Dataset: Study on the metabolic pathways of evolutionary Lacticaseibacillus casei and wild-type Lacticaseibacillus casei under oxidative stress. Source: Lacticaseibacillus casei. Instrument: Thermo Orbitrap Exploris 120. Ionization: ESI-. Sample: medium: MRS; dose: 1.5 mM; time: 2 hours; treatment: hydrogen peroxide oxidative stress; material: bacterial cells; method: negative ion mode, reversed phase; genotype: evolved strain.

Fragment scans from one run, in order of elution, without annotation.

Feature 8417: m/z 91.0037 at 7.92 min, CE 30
44.9982  999

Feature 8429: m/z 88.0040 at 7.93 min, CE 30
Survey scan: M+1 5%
88.0042  999
43.0190  751
44.0143  149
41.0033  98
41.9986  76

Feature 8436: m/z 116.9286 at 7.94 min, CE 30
116.9285  999
73.0295  50
99.9258  21
99.0089  6

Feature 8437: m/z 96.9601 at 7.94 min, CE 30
96.9603  999
78.9590  195

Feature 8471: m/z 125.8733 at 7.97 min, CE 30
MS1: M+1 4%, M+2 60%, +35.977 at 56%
125.8733  999
82.0299  7
41.9986  6
81.0348  5
97.0294  5
98.0249  5

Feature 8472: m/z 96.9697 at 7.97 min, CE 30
96.9696  999
78.9591  945

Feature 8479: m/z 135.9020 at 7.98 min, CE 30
91.9122  999
92.9200  220
135.9026  77
92.9051  42
47.9560  30
109.0409  28
108.1028  27
